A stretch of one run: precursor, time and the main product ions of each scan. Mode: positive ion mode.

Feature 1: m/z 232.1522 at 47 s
++++ [over 70%]:
232.1513
++ [10 to 30%]:
173.0799
+ [up to 10%]:
85.0054 85.0336 160.9657 164.9745 169.0390 169.0691 172.9910 176.0357 179.1118 204.0723 215.0129 215.0877 215.1402 221.9038

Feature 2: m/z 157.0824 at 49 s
++++ [over 70%]:
157.0828
++ [10 to 30%]:
106.9939 139.1108
+ [up to 10%]:
95.9423 98.0733 99.0110 121.0951 124.9934 139.0151 141.0506

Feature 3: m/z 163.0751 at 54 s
++++ [over 70%]:
163.0719
+++ [30 to 70%]:
105.0327
+ [up to 10%]:
102.1010 107.0633 152.9907

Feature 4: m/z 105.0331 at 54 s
++++ [over 70%]:
105.0342
+++ [30 to 70%]:
105.0676
+ [up to 10%]:
104.0463 105.4242

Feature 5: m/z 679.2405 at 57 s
++++ [over 70%]:
365.1343
+++ [30 to 70%]:
337.1015
++ [10 to 30%]:
338.1030 366.1381

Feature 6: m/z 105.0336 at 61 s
++++ [over 70%]:
105.0368
++ [10 to 30%]:
95.0549

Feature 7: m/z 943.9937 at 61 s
++++ [over 70%]:
944.0023
++ [10 to 30%]:
249.0088 337.1143 355.2450 664.3490
+ [up to 10%]:
233.0521 389.0514 589.2674 630.8966 631.9395 661.3848 663.3721 674.1780 885.6090 901.0187 902.9599

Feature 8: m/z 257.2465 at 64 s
++++ [over 70%]:
257.2502
+++ [30 to 70%]:
163.0748 238.2245
++ [10 to 30%]:
89.0622 99.1118 105.0226 109.0586 111.1050 125.0960 142.9320 229.0735 239.1038 239.1305 240.1309 240.1946 241.0757
+ [up to 10%]:
214.1845

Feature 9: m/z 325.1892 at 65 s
++++ [over 70%]:
325.1891
++ [10 to 30%]:
95.0891 105.0308 149.0594 177.1712 197.0132 203.0558 212.0034 215.0009 244.1651 267.1331 267.2605 269.1387 285.2867 294.1231 297.0313 304.1929 321.0353 323.0734 323.1776 323.2666
+ [up to 10%]:
202.7971 291.1923 322.9930

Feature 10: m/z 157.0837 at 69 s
++++ [over 70%]:
157.0829
+ [up to 10%]:
97.0571

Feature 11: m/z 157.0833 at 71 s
++++ [over 70%]:
157.0846
++ [10 to 30%]:
98.0725 99.0828
+ [up to 10%]:
142.0902

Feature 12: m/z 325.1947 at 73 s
++++ [over 70%]:
325.1976
++ [10 to 30%]:
79.0525 85.0950 95.0784 150.0601 191.0244 215.0132 267.2823 306.0602 313.9925 323.1791
+ [up to 10%]:
267.7169

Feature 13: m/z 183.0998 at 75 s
++++ [over 70%]:
183.0992
++ [10 to 30%]:
97.9673 123.0721 125.0679 159.9645 164.0979 165.1153
+ [up to 10%]:
141.9623

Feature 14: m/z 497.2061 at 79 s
++++ [over 70%]:
337.1031
++ [10 to 30%]:
261.1108 338.1111
+ [up to 10%]:
225.0895 249.0291 261.0529 271.0544 317.1076 337.0191 338.0672 366.1108 390.0840 408.2619 450.1237

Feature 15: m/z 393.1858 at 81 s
++++ [over 70%]:
233.0762
++ [10 to 30%]:
183.0951 234.0783
+ [up to 10%]:
160.9934 219.0496 237.0540 261.1063 297.1414 332.1846 363.2181 371.1776 376.1510 391.1547

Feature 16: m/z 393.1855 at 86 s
++++ [over 70%]:
233.0768
++ [10 to 30%]:
125.0808 234.0823 235.0695 287.0689 337.1024
+ [up to 10%]:
135.1214 148.9963 149.0307 197.0566 233.0397 252.1721 259.2212 261.0974 281.0470 329.1726 349.0690 349.1132 350.1395 370.1832 377.2259 391.2622

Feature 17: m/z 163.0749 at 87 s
++++ [over 70%]:
163.0716
+++ [30 to 70%]:
105.0316
++ [10 to 30%]:
106.0211

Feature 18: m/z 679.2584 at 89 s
++++ [over 70%]:
365.1359
+++ [30 to 70%]:
337.1033
++ [10 to 30%]:
366.1355
+ [up to 10%]:
338.0982 366.0736

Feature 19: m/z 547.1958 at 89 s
++++ [over 70%]:
337.1021
++ [10 to 30%]:
233.0718 338.1090
+ [up to 10%]:
233.0489

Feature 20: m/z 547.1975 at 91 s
++++ [over 70%]:
337.1032
++ [10 to 30%]:
233.0789 338.1096
+ [up to 10%]:
234.0776 339.1130

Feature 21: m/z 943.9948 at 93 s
++++ [over 70%]:
225.1138 261.1093 301.0555 372.9489 411.9290 615.9371 655.9503
+++ [30 to 70%]:
217.2537 375.2802 429.2101 454.0461 470.9977 475.1457 571.8100 657.9245 657.9719 677.9763 701.9486 787.9723 902.9926 918.8109
++ [10 to 30%]:
677.8671 901.9464 903.0925 928.2803 932.6026

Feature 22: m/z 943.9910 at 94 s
++++ [over 70%]:
944.0004
+ [up to 10%]:
349.1850 349.2025 521.0694 529.1926 656.0152 661.2504 677.8080 708.8737 791.0740 806.6442 865.2699 882.9487 902.0125 922.3358 930.9449

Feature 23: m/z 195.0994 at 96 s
++++ [over 70%]:
135.0429 177.1141
++ [10 to 30%]:
97.0919

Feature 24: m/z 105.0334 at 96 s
++++ [over 70%]:
105.0352
++ [10 to 30%]:
81.0348 103.0525

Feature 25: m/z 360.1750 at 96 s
++++ [over 70%]:
163.0757
++ [10 to 30%]:
164.0782 233.0807
+ [up to 10%]:
106.0399 163.0306 179.0688 282.0808 283.0216 339.1770 341.2539 353.1028 357.2224

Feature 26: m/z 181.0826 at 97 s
++++ [over 70%]:
181.0814
++ [10 to 30%]:
113.9675 121.0539 159.9715
+ [up to 10%]:
106.9430 155.0518

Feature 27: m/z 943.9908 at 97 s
++++ [over 70%]:
943.9904
++ [10 to 30%]:
369.9572
+ [up to 10%]:
239.0938 297.0704 318.8751 373.9758 390.9794 398.0321 509.9167 535.8815 584.0923 600.1689 607.0970 658.9508 679.6417 718.3931 769.9681 789.9758 794.9104 864.2048 880.8918 901.9820 941.4670

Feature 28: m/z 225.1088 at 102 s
++++ [over 70%]:
225.1102
+++ [30 to 70%]:
181.1282 214.0898
++ [10 to 30%]:
143.1139 147.0742 149.0759 183.0562 189.0114 193.0415 202.0157 207.1837

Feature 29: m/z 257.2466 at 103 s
++++ [over 70%]:
257.2481
+++ [30 to 70%]:
247.0898
++ [10 to 30%]:
105.0350 117.0965 135.1115 150.9670 163.0738 164.0609 168.1537 176.8784 212.1613 215.0286 220.0403 239.1357 240.1279 250.9417
+ [up to 10%]:
239.1103

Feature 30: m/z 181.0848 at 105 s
++++ [over 70%]:
181.0836
+++ [30 to 70%]:
159.9724
++ [10 to 30%]:
85.0303 95.0423 133.0056 159.9486 163.0773 177.9830
+ [up to 10%]:
128.9532 136.1258 141.9507 163.0562 163.1383

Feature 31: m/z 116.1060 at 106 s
++++ [over 70%]:
116.1058
++ [10 to 30%]:
116.0543
+ [up to 10%]:
115.0991 116.1934

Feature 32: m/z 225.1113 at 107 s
++++ [over 70%]:
105.0299 207.0918 207.1791 215.0281 218.9601
+++ [30 to 70%]:
183.0947 201.9945 205.0542

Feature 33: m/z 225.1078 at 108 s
++++ [over 70%]:
225.1114
+++ [30 to 70%]:
105.0365 183.1033
++ [10 to 30%]:
127.0738 133.0124 142.0951 184.0034 184.9142 189.1164 191.1371

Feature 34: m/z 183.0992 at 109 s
++++ [over 70%]:
165.0939
+++ [30 to 70%]:
97.9649 159.9622
++ [10 to 30%]:
93.0757 125.0587 129.9518 131.9745 132.9832 138.0569 139.1132 143.1421 166.0347 166.0821 176.9794

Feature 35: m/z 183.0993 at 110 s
++++ [over 70%]:
123.0833 165.0921
+++ [30 to 70%]:
95.0452 97.0660 111.0632 125.0632 133.0314 142.9497 153.9610 159.9563 167.0563
++ [10 to 30%]:
109.0914 141.9564 157.8247 165.0427 177.9817

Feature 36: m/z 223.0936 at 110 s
++++ [over 70%]:
97.0620 123.0406 204.1009 207.1433
+++ [30 to 70%]:
184.1591

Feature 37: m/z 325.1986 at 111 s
++++ [over 70%]:
325.1959
++ [10 to 30%]:
123.0996 177.0825 183.1032 197.0124 212.0128 264.1517 265.1100 265.2314 269.0630 269.1374 275.9829 283.2654 303.2868
+ [up to 10%]:
149.0540 181.1287 231.0677 233.0502 239.2243 283.1826 299.0914 323.2480

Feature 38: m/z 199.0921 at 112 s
++++ [over 70%]:
181.0901
+++ [30 to 70%]:
97.0218 116.9868 166.0615 183.1000
++ [10 to 30%]:
105.0338

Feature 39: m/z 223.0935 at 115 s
++++ [over 70%]:
223.0909
+ [up to 10%]:
84.0836 130.0484 157.1030 205.0893 219.2417

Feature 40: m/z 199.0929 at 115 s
++++ [over 70%]:
199.0924
++ [10 to 30%]:
92.0624 116.9331 151.0268 163.1292 181.1152 183.0710 183.0998
+ [up to 10%]:
115.0439 120.1313 150.0698 167.0327 179.9973 181.0658

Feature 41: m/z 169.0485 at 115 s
++++ [over 70%]:
109.0274 141.0598 151.0767
+++ [30 to 70%]:
85.9645 123.0755 152.0720

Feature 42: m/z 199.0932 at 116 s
++++ [over 70%]:
199.0915
+++ [30 to 70%]:
181.0866
++ [10 to 30%]:
119.0784 127.0763 167.0310 169.0852 183.0986
+ [up to 10%]:
93.0692 140.0322 180.1157

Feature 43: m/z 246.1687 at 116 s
++++ [over 70%]:
246.1662
++ [10 to 30%]:
85.0642 169.1021 187.0982 197.0528 211.1441
+ [up to 10%]:
105.0351 188.0950 227.1266 228.1740

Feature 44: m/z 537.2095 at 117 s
++++ [over 70%]:
337.1042
++ [10 to 30%]:
338.1032 338.1203
+ [up to 10%]:
223.0869 223.1393 225.0879 225.1103

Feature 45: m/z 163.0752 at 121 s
++++ [over 70%]:
163.0775
++ [10 to 30%]:
105.0284 106.0301
+ [up to 10%]:
105.0104

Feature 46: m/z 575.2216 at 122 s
++++ [over 70%]:
337.1036 365.1305
+++ [30 to 70%]:
261.1057 366.1365
++ [10 to 30%]:
233.0731 338.1075
+ [up to 10%]:
233.0313 321.0905 337.0460 338.0496 365.0505 375.0551

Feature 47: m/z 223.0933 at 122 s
++++ [over 70%]:
223.0909
+++ [30 to 70%]:
159.9732 183.0335
++ [10 to 30%]:
105.0310 109.0644 167.0964 171.0262 172.1279 176.1295 179.1448 189.0352 189.0935 207.1132 219.0335
+ [up to 10%]:
176.0663

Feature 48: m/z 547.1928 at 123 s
++++ [over 70%]:
337.1042
++ [10 to 30%]:
233.0785 338.1068
+ [up to 10%]:
339.0982

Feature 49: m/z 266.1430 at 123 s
++++ [over 70%]:
175.0757 229.1236 247.1343
+++ [30 to 70%]:
97.0656 107.0479 147.0818 173.1295 175.1150 183.0725 193.0747 201.1239 202.1274 203.1079 266.1461
++ [10 to 30%]:
105.0320 109.1007 161.0925 169.0560 172.1182 176.0800 181.0453 187.0743 187.1009 189.0942 189.1385 201.0938 219.1399 264.2072

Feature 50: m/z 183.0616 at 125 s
++++ [over 70%]:
123.0472 141.9461
+++ [30 to 70%]:
97.9705 110.0337 124.9123 137.0350 159.9769 177.8703 177.9677
++ [10 to 30%]:
78.1007 165.0538

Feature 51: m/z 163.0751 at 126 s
++++ [over 70%]:
105.0333
+++ [30 to 70%]:
106.0351

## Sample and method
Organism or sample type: Homo sapiens
MS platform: maXis
This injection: method: reverse phase C18, positive ESI, maXis II; clinical group: deceased; extract: 80% methanol; treatment: decomposition of donor body outdoors; material: skin swab
Project: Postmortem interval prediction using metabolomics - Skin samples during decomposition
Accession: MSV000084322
